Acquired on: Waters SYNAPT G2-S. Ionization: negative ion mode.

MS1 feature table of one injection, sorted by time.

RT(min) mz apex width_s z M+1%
2.52 393.048 1.0e4 12 - -
2.52 415.032 8.0e3 15 - -
2.52 219.028 4.4e3 32 - -
2.52 419.191 3.4e3 53 - -
2.52 369.116 1.4e3 29 - -
2.60 271.028 3.3e4 20 - -
2.60 259.028 3.3e4 25 - -
2.60 257.012 1.3e4 17 - -
2.60 193.035 1.1e4 17 - -
2.60 299.076 5.7e3 25 - -
2.60 177.056 5.0e3 20 - -
2.66 201.113 3.4e4 17 - -
2.66 379.102 2.0e4 17 - -
2.66 343.139 1.8e4 21 1 15
2.66 455.153 8.3e3 13 - -
2.66 341.123 7.9e3 33 - -
2.66 215.092 5.4e3 17 - -
2.66 441.139 2.8e3 13 - -
2.66 237.075 2.7e3 25 - -
2.66 225.113 2.2e3 20 - -
2.66 301.038 1.6e3 37 - -
2.66 229.017 1.3e3 12 - -
2.74 203.001 4.5e5 13 1 6
2.74 345.154 1.4e5 12 - -
2.74 350.087 5.1e4 17 - -
2.74 123.045 4.7e4 13 - -
2.74 447.222 9.7e3 12 - -
2.74 349.149 3.9e3 20 - -
2.74 331.102 2.3e3 29 - -
2.74 122.037 1.8e3 32 - -
2.88 187.008 6.0e6 15 1 10
2.88 107.050 5.2e5 15 - -
2.88 397.002 3.3e5 15 - -
2.88 427.196 1.7e4 15 1 20
2.88 265.072 2.7e3 20 - -
2.88 103.004 1.2e3 17 - -
3.00 203.002 3.0e4 15 - -
3.00 273.007 1.5e4 12 - -
3.00 217.017 9.3e3 12 - -
3.08 255.135 3.3e4 25 - -
3.08 403.196 2.4e4 17 - -
3.08 145.062 1.1e4 25 - -
3.08 401.140 6.9e3 13 - -
3.08 383.098 6.7e3 28 - -
3.08 447.222 6.5e3 17 - -
3.08 368.080 6.2e3 20 - -
3.08 165.056 4.5e3 17 - -
3.08 343.139 3.7e3 17 - -
3.14 185.082 2.3e4 17 - -
3.14 207.064 1.4e4 17 - -
3.14 283.028 1.3e4 12 - -
3.14 401.180 1.1e4 20 1 23
3.14 429.212 5.9e3 25 1 23
3.14 397.112 4.8e3 17 1 18
3.14 431.227 4.7e3 24 1 25
3.14 237.075 4.6e3 17 - -
3.14 375.129 4.3e3 21 - -
3.14 178.051 3.5e3 33 1 18
3.14 481.131 2.7e3 17 - -
3.14 263.103 2.5e3 28 1 20
3.14 439.124 2.4e3 17 - -
3.14 449.107 2.2e3 17 - -
3.14 469.170 2.0e3 21 - -
3.14 329.124 1.4e3 20 - -
3.22 497.238 8.2e3 35 - -
3.22 437.108 6.2e3 21 - -
3.22 219.123 3.1e3 17 - -
3.22 349.150 2.2e3 12 - -
3.22 478.172 2.1e3 20 - -
3.22 299.161 2.0e3 25 - -
3.22 397.150 1.9e3 57 - -
3.22 381.117 1.9e3 24 - -
3.22 459.089 1.9e3 25 - -
3.22 299.023 1.8e3 21 - -
3.28 264.087 1.3e4 21 - -
3.28 212.002 7.3e3 17 - -
3.28 359.134 6.7e3 17 - -
3.28 321.155 4.1e3 25 - -
3.28 393.118 3.2e3 28 - -
3.28 405.118 2.3e3 41 - -
3.28 259.028 2.0e3 20 - -
3.36 439.160 1.1e4 15 1 24
3.36 267.135 8.3e3 12 - -
3.36 341.123 3.9e3 25 - -
3.36 349.201 3.1e3 28 - -
3.36 303.053 2.7e3 20 - -
3.36 297.043 2.4e3 15 - -
3.36 489.139 2.0e3 20 - -
3.36 201.113 1.5e3 20 - -
3.36 441.175 1.5e3 33 - -
3.36 243.124 1.4e3 32 - -
3.41 204.066 2.8e4 25 - -
3.41 345.155 7.7e3 17 - -
3.41 507.149 1.9e3 20 - -
3.41 195.066 1.8e3 20 - -
3.41 275.023 1.6e3 20 - -
3.47 363.165 6.5e3 20 - -
3.47 449.201 6.1e3 15 - -
3.47 199.097 4.4e3 28 - -
3.47 403.159 2.9e3 32 - -
3.47 393.064 2.7e3 25 - -
3.47 453.175 2.6e3 15 - -
3.47 481.131 2.6e3 15 - -
3.47 313.037 2.3e3 15 - -
3.47 497.197 1.2e3 37 - -
3.55 248.096 1.2e4 13 - -
3.55 383.131 6.6e3 32 1 19
3.55 399.164 4.5e3 17 1 23
3.55 385.184 2.6e3 16 - -
3.55 135.045 2.0e3 12 - -
3.55 141.092 1.8e3 20 - -
3.55 191.071 1.6e3 33 - -
3.61 197.082 2.8e4 16 - -
3.61 219.063 2.1e4 16 1 10
3.61 153.092 7.9e3 16 - -
3.61 347.170 3.1e3 28 1 25
3.61 425.180 2.9e3 17 1 22
3.61 287.051 2.3e3 16 - -
3.61 131.037 1.6e3 21 - -
3.61 217.048 1.2e3 16 - -
3.69 387.201 8.4e3 16 - -
3.69 383.097 4.5e3 16 - -
3.69 207.063 3.7e3 21 - -
3.69 455.188 1.8e3 21 - -
3.69 229.143 1.5e3 23 - -
3.75 361.149 2.2e4 16 1 18
3.75 343.139 5.5e3 16 1 22
3.75 193.050 3.3e3 16 - -
3.75 367.102 2.9e3 20 - -
3.75 243.123 2.4e3 16 - -
3.75 265.106 1.5e3 16 - -
3.83 325.092 1.6e4 20 - -
3.83 393.079 5.9e3 15 - -
3.83 447.221 4.5e3 15 1 20
3.83 193.035 4.4e3 15 - -
3.83 437.107 3.0e3 20 - -
3.88 459.149 1.3e4 20 1 21
3.88 445.206 7.4e3 20 - -
3.88 385.167 7.0e3 16 1 20
3.88 481.131 5.7e3 25 1 20
3.88 397.149 5.3e3 15 1 20
3.88 241.108 2.2e3 25 - -
3.88 263.090 2.2e3 28 - -
3.88 197.118 1.7e3 16 - -
3.88 222.973 1.4e3 12 - -
3.88 283.118 1.3e3 20 - -
3.88 377.144 1.2e3 20 - -
3.94 359.134 6.2e3 12 1 18
3.94 427.122 4.2e3 20 - -
3.94 399.165 3.8e3 15 - -
3.94 453.138 3.7e3 15 1 18
3.94 183.102 3.7e3 15 - -
3.94 449.202 2.9e3 15 - -
3.94 457.134 2.1e3 20 - -
3.94 245.139 2.0e3 28 - -
3.94 389.217 1.6e3 28 - -
3.94 267.122 1.3e3 28 - -
3.94 247.154 1.3e3 36 - -
3.94 471.185 1.3e3 15 - -
3.94 449.107 1.2e3 15 - -
4.02 204.066 1.2e5 12 - -
4.02 425.144 2.1e4 28 - -
4.02 447.126 7.5e3 28 - -
4.02 396.110 3.6e3 16 1 40
4.02 479.115 1.3e3 20 - -
4.16 401.180 3.5e3 28 - -
4.16 341.033 2.5e3 16 - -
4.16 287.149 1.4e3 33 - -
4.16 465.136 1.2e3 32 - -
4.22 245.012 7.4e3 12 - -
4.22 437.107 2.3e3 33 - -
4.22 451.124 1.6e3 25 - -
4.22 130.966 1.5e3 88 - -
4.22 297.043 1.3e3 20 - -
4.29 187.097 1.2e5 15 - -
4.29 209.079 5.9e4 15 - -
4.29 125.097 1.9e4 20 - -
4.29 277.066 6.0e3 15 - -
4.29 507.145 3.6e3 16 - -
4.29 353.032 1.6e3 23 - -
4.29 447.186 1.2e3 20 - -
4.35 259.027 8.6e3 12 - -
4.35 427.195 6.2e3 25 1 27
4.35 387.164 2.3e3 16 - -
4.35 411.128 1.9e3 36 1 24
4.35 495.182 1.4e3 20 - -
4.35 385.113 1.4e3 33 - -
4.41 396.110 9.0e3 20 - -
4.41 541.263 3.2e3 16 - -
4.41 433.206 1.8e3 20 - -
4.41 373.149 1.6e3 15 - -
4.41 283.027 1.2e3 23 - -
4.49 243.123 7.4e3 20 - -
4.49 449.201 3.7e3 25 - -
4.49 265.105 2.8e3 15 - -
4.49 364.049 2.2e3 12 - -
4.55 269.150 3.0e5 17 1 12
4.55 137.024 1.1e5 12 1 7
4.55 495.222 8.1e4 20 - -
4.55 319.190 1.3e4 16 - -
